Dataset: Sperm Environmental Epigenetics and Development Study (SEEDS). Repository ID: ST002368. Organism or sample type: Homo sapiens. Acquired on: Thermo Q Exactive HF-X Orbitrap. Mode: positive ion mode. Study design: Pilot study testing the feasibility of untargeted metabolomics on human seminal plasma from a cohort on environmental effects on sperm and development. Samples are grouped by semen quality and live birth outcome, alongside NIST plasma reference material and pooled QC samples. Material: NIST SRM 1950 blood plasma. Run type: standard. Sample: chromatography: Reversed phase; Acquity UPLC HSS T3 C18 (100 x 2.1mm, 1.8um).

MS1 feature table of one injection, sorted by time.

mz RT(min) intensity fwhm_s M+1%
283.2243 15.17 2.8e6 6 -
400.3787 15.17 1.9e6 5 -
293.2085 15.17 1.5e6 6 -
106.0864 15.17 5.2e5 154 -
237.2213 15.17 4.2e5 6 -
227.0061 15.17 3.7e5 69 -
190.9778 15.17 3.5e5 108 -
213.0149 15.17 3.1e5 39 -
236.0716 15.17 3.0e5 49 -
100.9321 15.17 2.4e5 25 -
431.3159 15.20 4.3e6 5 -
100.1122 15.22 2.1e6 336 -
447.2743 15.22 6.9e5 12 -
181.0005 15.22 4.4e5 165 -
757.3696 15.22 4.1e5 60 -
173.0786 15.25 2.9e6 178 -
124.9726 15.25 1.7e6 203 -
759.8642 15.25 1.7e6 71 80
307.2242 15.25 1.5e6 8 -
463.2669 15.25 1.1e6 11 -
372.3472 15.25 7.0e5 6 -
164.9905 15.25 4.4e5 14 -
361.2348 15.25 4.0e5 20 -
150.1127 15.25 3.9e5 59 -
313.1434 15.25 3.4e5 12 -
240.0995 15.28 4.1e6 9 -
283.2243 15.28 3.6e6 6 -
487.2669 15.28 2.4e6 11 -
185.0785 15.28 7.7e5 59 -
251.0424 15.28 4.5e5 127 -
598.8908 15.28 3.2e5 14 -
129.0912 15.28 3.2e5 177 -
176.1283 15.28 3.1e5 131 -
128.1071 15.28 2.8e5 11 -
136.0734 15.28 2.7e5 22 -
299.6331 15.30 5.6e6 5 -
439.2668 15.30 4.1e6 9 24
759.3669 15.30 9.5e5 68 -
757.8674 15.30 7.6e5 107 -
349.2349 15.30 5.7e5 18 -
756.8694 15.30 3.9e5 59 -
187.0942 15.30 3.9e5 69 -
141.0911 15.30 3.1e5 17 -
157.0837 15.33 6.5e6 211 -
96.0421 15.33 2.2e6 272 -
327.2505 15.33 2.0e6 6 -
172.9789 15.33 1.6e6 9 -
180.9805 15.33 3.8e5 223 -
364.9626 15.33 3.7e5 17 -
166.0617 15.33 3.4e5 306 -
123.9784 15.33 2.4e5 11 -
253.1800 15.33 2.4e5 12 -
381.2637 15.35 7.5e5 8 -
157.9542 15.35 3.9e5 45 -
548.5044 15.35 2.9e5 12 -
331.2243 15.38 3.1e6 6 -
337.2348 15.38 2.1e6 5 -
399.2738 15.38 1.1e6 14 -
164.9805 15.38 5.0e5 49 -
138.9518 15.38 3.1e5 109 -
375.2505 15.40 3.4e6 6 -
166.9884 15.40 8.1e5 28 -
130.0847 15.43 8.1e6 6 -
287.1345 15.43 7.8e6 5 -
287.1291 15.43 5.9e6 5 -
271.6580 15.43 4.0e6 5 -
228.2322 15.43 1.4e6 7 -
300.6331 15.45 9.1e6 5 -
299.6329 15.45 8.7e6 5 32
301.6308 15.45 5.1e6 5 -
283.6588 15.45 1.5e6 5 -
419.2769 15.47 3.1e6 5 -
309.2398 15.47 1.3e6 7 -
361.2736 15.47 1.2e6 7 -
269.2474 15.47 8.0e5 5 -
299.2580 15.47 6.7e5 9 -
166.9816 15.47 5.6e5 32 -
240.0995 15.50 7.2e6 6 -
263.2369 15.50 2.3e6 12 -
125.0000 15.50 2.3e6 4 -
463.3032 15.50 2.2e6 6 -
98.9842 15.50 2.1e6 8 -
279.2322 15.50 8.6e5 10 -
245.2264 15.50 7.3e5 11 -
347.2581 15.50 7.0e5 10 -
508.3405 15.52 7.9e6 4 -
95.0856 15.52 2.0e6 11 -
283.2631 15.52 1.3e6 13 -
157.0473 15.52 4.9e5 123 -
363.2511 15.52 4.1e5 20 -
223.0941 15.52 3.9e5 129 -
239.0890 15.52 3.6e5 8 -
225.1097 15.52 3.6e5 8 -
131.9798 15.52 3.2e5 72 -
297.2400 15.54 5.2e6 4 -
323.2556 15.54 3.9e6 7 -
396.3223 15.54 3.1e6 4 -
554.4633 15.54 7.4e5 7 -
275.1616 15.54 6.5e5 8 -
199.0942 15.54 5.3e5 84 -
